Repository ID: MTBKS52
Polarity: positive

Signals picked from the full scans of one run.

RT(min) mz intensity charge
0.70 225.992 2.0e2 -
0.71 110.001 8.1e2 -
0.71 182.965 3.8e2 -
0.71 640.883 3.6e2 -
0.71 671.836 2.9e2 -
0.71 200.976 2.8e2 -
0.71 638.884 2.6e2 -
0.71 639.884 2.6e2 -
0.71 670.835 2.6e2 -
0.71 641.874 2.4e2 -
0.71 382.930 2.2e2 -
0.71 642.871 2.0e2 1
0.71 224.995 1.8e2 -
0.71 672.830 1.7e2 -
0.71 384.931 1.7e2 -
0.71 415.884 1.4e2 -
0.71 184.963 1.4e2 -
0.71 383.937 1.3e2 -
0.71 673.829 1.3e2 1
0.71 231.930 1.2e2 1
0.71 414.891 1.2e2 -
0.71 410.926 1.1e2 -
0.71 201.980 9.7e1 -
0.71 526.904 8.6e1 -
0.71 527.882 8.4e1 -
0.71 524.903 7.6e1 -
0.71 244.875 7.6e1 -
0.71 412.927 7.0e1 -
0.71 613.874 6.7e1 -
0.71 610.885 6.3e1 -
0.72 223.991 5.0e2 -
0.72 129.041 3.6e2 -
0.72 254.944 3.5e2 1
0.72 213.918 3.3e2 1
0.72 112.009 2.9e2 -
0.72 669.838 2.8e2 -
0.72 243.023 2.1e2 -
0.72 114.991 1.5e2 -
0.72 128.023 1.4e2 -
0.72 170.070 1.4e2 1
0.72 183.967 1.3e2 -
0.72 701.794 1.2e2 -
0.72 202.976 9.9e1 -
0.72 444.833 9.7e1 -
0.72 525.904 7.0e1 -
0.72 270.949 6.9e1 -
0.72 612.886 6.7e1 -
0.72 285.904 6.6e1 -
0.72 556.865 6.5e1 -
0.73 140.963 3.9e2 -
0.73 111.012 2.9e2 -
0.73 413.885 2.0e2 -
0.73 299.908 1.4e2 -
0.73 151.039 1.4e2 -
0.73 268.951 1.4e2 -
0.73 702.799 1.1e2 -
0.73 441.880 9.3e1 -
0.73 273.978 8.3e1 1
0.73 130.045 7.8e1 -
0.73 245.024 7.8e1 -
0.73 244.024 7.8e1 -
0.73 269.955 6.8e1 -
0.73 131.042 6.8e1 -
0.74 112.971 1.3e2 -
0.76 320.868 9.9e2 -
0.78 458.774 4.1e2 -
0.78 274.879 2.0e2 -
0.79 380.769 5.2e2 -
0.79 716.613 3.0e2 -
0.79 634.654 2.3e2 -
0.79 294.850 9.9e1 -
0.79 958.484 8.4e1 -
0.79 290.848 2.4e3 -
0.79 206.885 1.6e3 -
0.79 122.926 9.5e2 -
0.79 292.851 8.1e2 -
0.79 542.732 4.8e2 -
0.79 208.888 4.6e2 -
0.79 544.729 2.8e2 -
0.79 124.927 2.0e2 -
0.79 460.772 2.0e2 -
0.79 374.815 1.2e2 -
0.79 1134.379 7.1e1 -
0.81 112.899 5.6e2 -
0.81 208.977 5.2e2 -
0.82 222.992 5.2e2 -
0.82 204.874 2.9e2 -
0.83 185.035 8.7e2 -
0.83 175.121 5.1e2 -
0.83 105.115 8.2e1 -
0.84 214.849 6.3e1 -
0.85 186.023 2.3e2 -
0.85 305.142 9.3e1 -
0.85 148.058 7.3e2 -
0.85 130.046 6.3e2 -
0.85 147.077 4.9e2 -
0.85 102.057 2.0e2 -
0.85 219.032 1.3e2 -
0.85 215.022 1.1e2 -
0.85 149.069 8.7e1 -
0.86 104.072 2.3e2 -
0.86 159.080 7.6e1 -
0.88 212.852 1.2e2 -
0.89 455.115 7.2e2 -
0.89 249.040 1.0e2 -
0.90 293.065 9.1e2 -
0.90 263.019 7.0e2 -
0.92 276.121 6.6e2 -
0.92 325.115 6.6e2 -
0.92 127.040 3.3e2 -
0.92 161.094 1.7e2 -
0.92 163.063 1.3e2 -
0.92 685.243 1.2e2 -
0.92 1047.295 1.1e2 -
0.92 487.169 9.6e1 -
0.93 543.131 1.1e3 1
0.93 348.072 8.7e2 -
0.93 335.068 3.9e2 -
0.93 343.128 3.0e2 -
0.93 503.209 2.3e2 1
0.93 505.175 2.0e2 -
0.93 136.065 8.4e1 -
0.93 332.138 7.5e1 -
0.93 885.253 7.3e1 -
0.94 484.120 7.7e1 -
0.95 381.066 3.5e3 -
0.95 382.084 8.6e2 -
0.95 383.083 7.2e2 1
0.95 490.180 3.6e2 1
0.95 489.197 2.0e2 -
0.95 1407.426 1.7e2 1
0.95 476.165 1.6e2 1
0.95 707.215 1.0e2 1
0.95 448.171 7.5e1 -
0.95 1578.489 7.2e1 -
0.95 381.552 6.8e1 -
0.96 460.204 8.2e2 -
0.96 723.194 6.0e2 1
0.96 118.087 3.9e2 -
0.96 365.108 3.9e2 1
0.96 1065.313 2.6e2 1
0.96 1139.234 8.1e1 -
0.97 797.129 1.3e2 1
0.98 242.994 2.9e2 -
0.98 277.036 2.1e2 -
0.98 517.007 1.5e2 -
0.98 1201.223 7.5e1 -
0.98 585.102 7.3e1 -
0.99 623.072 1.0e2 -
1.00 384.091 8.0e1 -
1.01 859.121 1.3e2 1
1.07 738.156 6.4e1 -
1.22 543.127 8.1e1 -
1.23 147.077 7.0e1 -
1.24 276.124 1.2e2 -
1.31 514.122 8.3e1 -
1.32 118.088 2.6e2 1
1.32 460.204 1.2e2 -
1.33 484.119 3.6e2 1
1.33 349.076 1.8e2 -
1.33 277.035 1.5e2 -
1.33 219.103 1.3e2 -
1.33 136.065 6.5e1 -
1.33 217.134 6.4e1 -
1.34 161.096 1.1e2 -
1.34 364.068 1.0e2 -
1.34 124.042 6.3e1 -
1.35 185.010 7.7e1 -
1.42 150.060 2.0e2 -
1.42 133.035 1.4e2 -
1.42 382.085 6.3e1 -
1.50 242.995 2.0e2 -
1.50 169.015 1.7e2 -
1.51 438.987 8.5e1 -
1.52 129.020 1.9e2 -
1.52 139.005 1.5e2 -
1.52 393.989 1.4e2 1
1.52 437.977 1.2e2 -
1.52 230.993 7.1e1 -
1.54 337.093 1.8e2 2
1.55 673.181 7.4e1 -
1.56 229.158 7.5e1 -
1.80 123.046 3.5e2 -
1.81 643.170 5.8e2 1
1.81 322.592 1.7e2 -
1.81 130.052 1.3e2 1
1.82 514.128 1.1e2 -
1.82 323.089 1.1e2 -
1.82 556.135 6.3e1 -
1.83 332.137 2.8e2 -
1.84 113.037 9.4e1 -
1.85 229.157 9.7e1 1
1.87 147.047 7.8e1 -
1.88 613.160 7.3e2 -
1.88 165.055 4.4e2 1
1.88 408.006 7.3e1 -
1.89 182.080 6.6e2 -
1.89 307.080 5.4e2 -
1.89 136.078 2.1e2 -
1.89 346.057 1.6e2 -
